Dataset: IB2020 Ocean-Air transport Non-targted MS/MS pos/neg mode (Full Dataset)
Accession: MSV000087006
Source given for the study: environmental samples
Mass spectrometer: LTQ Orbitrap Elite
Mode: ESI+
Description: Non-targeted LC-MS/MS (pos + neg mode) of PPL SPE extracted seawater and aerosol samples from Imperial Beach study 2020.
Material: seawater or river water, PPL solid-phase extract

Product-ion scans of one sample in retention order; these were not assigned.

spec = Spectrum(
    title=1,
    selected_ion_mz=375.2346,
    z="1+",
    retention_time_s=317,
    Mz=np.array([374.222, 375.144, 375.189, 375.233]),
    ab=np.array([35, 6, 3, 100])
)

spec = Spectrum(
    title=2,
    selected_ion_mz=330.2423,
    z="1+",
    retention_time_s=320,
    Mz=np.array([329.091, 329.192, 330.241]),
    ab=np.array([1, 2, 100])
)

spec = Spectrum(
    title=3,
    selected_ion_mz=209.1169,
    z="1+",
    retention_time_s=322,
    Mz=np.array([83.085, 85.028, 107.085, 109.064, 111.043, 111.080, 113.059, 119.085, 121.064, 121.100, 123.080, 125.095, 131.085, 135.080, 135.116, 139.111, 145.100, 149.059, 149.095, 149.131, 151.075, 151.111, 153.053, 153.090, 163.075, 163.111, 167.071, 167.084, 167.106, 173.095, 173.132, 181.100, 191.070, 191.106, 191.142, 194.108]),
    ab=np.array([3, 5, 17, 20, 3, 3, 6, 3, 3, 17, 97, 10, 4, 9, 5, 91, 5, 3, 59, 3, 100, 5, 4, 15, 5, 21, 4, 3, 78, 4, 3, 10, 4, 42, 22, 6])
)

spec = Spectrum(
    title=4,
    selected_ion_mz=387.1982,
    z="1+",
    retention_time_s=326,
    Mz=np.array([329.192, 387.196]),
    ab=np.array([1, 100])
)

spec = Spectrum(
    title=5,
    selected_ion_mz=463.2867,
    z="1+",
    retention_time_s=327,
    Mz=np.array([462.271, 463.285]),
    ab=np.array([13, 100])
)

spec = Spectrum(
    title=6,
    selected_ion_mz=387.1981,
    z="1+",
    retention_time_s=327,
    Mz=np.array([329.192, 387.197]),
    ab=np.array([2, 100])
)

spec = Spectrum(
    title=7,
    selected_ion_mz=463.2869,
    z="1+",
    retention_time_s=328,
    Mz=np.array([462.270, 463.285]),
    ab=np.array([18, 100])
)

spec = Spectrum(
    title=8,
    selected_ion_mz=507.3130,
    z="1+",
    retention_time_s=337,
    Mz=np.array([506.297, 507.312]),
    ab=np.array([17, 100])
)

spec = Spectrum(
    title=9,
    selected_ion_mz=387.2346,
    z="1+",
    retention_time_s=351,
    Mz=np.array([387.234]),
    ab=np.array([100])
)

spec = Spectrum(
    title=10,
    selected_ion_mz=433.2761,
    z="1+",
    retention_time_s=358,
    Mz=np.array([432.262, 433.274]),
    ab=np.array([55, 100])
)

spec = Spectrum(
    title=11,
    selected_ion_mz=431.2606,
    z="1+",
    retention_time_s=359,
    Mz=np.array([431.259]),
    ab=np.array([100])
)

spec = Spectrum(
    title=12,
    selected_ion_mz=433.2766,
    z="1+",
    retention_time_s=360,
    Mz=np.array([432.263, 433.183, 433.273]),
    ab=np.array([40, 4, 100])
)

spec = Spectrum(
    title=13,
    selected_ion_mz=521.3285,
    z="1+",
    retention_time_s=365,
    Mz=np.array([459.291, 521.326]),
    ab=np.array([1, 100])
)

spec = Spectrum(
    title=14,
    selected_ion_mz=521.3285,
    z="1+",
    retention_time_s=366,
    Mz=np.array([459.292, 521.327]),
    ab=np.array([1, 100])
)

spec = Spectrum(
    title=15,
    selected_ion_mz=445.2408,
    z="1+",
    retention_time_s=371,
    Mz=np.array([133.101, 374.215, 387.234, 388.237, 445.238]),
    ab=np.array([1, 1, 4, 1, 100])
)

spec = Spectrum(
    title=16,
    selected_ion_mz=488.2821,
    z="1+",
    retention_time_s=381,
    Mz=np.array([313.197, 371.238, 372.241, 389.247, 488.280]),
    ab=np.array([1, 10, 1, 1, 100])
)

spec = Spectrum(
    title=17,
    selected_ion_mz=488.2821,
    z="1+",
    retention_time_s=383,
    Mz=np.array([313.197, 371.238, 389.248, 488.281]),
    ab=np.array([1, 10, 1, 100])
)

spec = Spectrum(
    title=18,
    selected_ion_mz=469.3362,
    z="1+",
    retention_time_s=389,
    Mz=np.array([174.065]),
    ab=np.array([100])
)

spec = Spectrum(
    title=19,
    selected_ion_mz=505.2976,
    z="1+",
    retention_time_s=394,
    Mz=np.array([331.172, 415.263, 433.276, 434.280, 505.297]),
    ab=np.array([1, 1, 16, 3, 100])
)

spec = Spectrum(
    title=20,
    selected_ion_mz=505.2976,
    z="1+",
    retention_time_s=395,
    Mz=np.array([273.129, 433.275, 434.279, 474.216, 505.296]),
    ab=np.array([1, 17, 3, 1, 100])
)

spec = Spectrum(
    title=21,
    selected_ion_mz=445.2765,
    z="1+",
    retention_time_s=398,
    Mz=np.array([445.276]),
    ab=np.array([100])
)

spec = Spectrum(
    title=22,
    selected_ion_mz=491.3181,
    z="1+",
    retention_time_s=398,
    Mz=np.array([429.280, 491.316]),
    ab=np.array([1, 100])
)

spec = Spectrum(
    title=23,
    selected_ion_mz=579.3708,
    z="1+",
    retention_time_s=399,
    Mz=np.array([184.073, 517.332, 579.368]),
    ab=np.array([1, 1, 100])
)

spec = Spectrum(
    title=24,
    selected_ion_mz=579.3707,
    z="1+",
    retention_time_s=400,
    Mz=np.array([184.072, 517.330, 579.367]),
    ab=np.array([1, 1, 100])
)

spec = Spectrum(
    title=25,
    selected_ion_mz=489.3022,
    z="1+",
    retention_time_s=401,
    Mz=np.array([489.301]),
    ab=np.array([100])
)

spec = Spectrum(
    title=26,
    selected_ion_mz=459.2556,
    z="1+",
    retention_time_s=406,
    Mz=np.array([387.233, 388.236, 397.197, 399.229, 415.206, 427.173, 441.179, 441.226, 459.254]),
    ab=np.array([29, 1, 1, 1, 1, 1, 1, 1, 100])
)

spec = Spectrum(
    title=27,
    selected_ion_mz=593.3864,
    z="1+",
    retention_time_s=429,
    Mz=np.array([531.349, 593.383]),
    ab=np.array([1, 100])
)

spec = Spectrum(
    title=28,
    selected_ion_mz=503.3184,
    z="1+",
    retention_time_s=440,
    Mz=np.array([503.317]),
    ab=np.array([100])
)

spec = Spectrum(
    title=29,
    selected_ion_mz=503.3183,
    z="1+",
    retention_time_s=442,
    Mz=np.array([503.317]),
    ab=np.array([100])
)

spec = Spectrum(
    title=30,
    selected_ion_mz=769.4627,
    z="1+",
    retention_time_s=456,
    Mz=np.array([50.030, 63.027, 72.030, 99.080, 101.905, 121.040, 152.021, 174.074, 184.072, 187.110, 229.984, 261.766, 309.121, 319.719, 329.200, 438.130, 454.856, 455.534, 673.230, 673.418, 674.400, 691.428, 692.433, 709.438, 709.542, 710.443, 751.446, 752.453, 769.460]),
    ab=np.array([1, 1, 1, 1, 1, 1, 1, 1, 2, 1, 1, 1, 1, 1, 1, 1, 1, 1, 1, 2, 1, 10, 5, 45, 2, 23, 4, 3, 100])
)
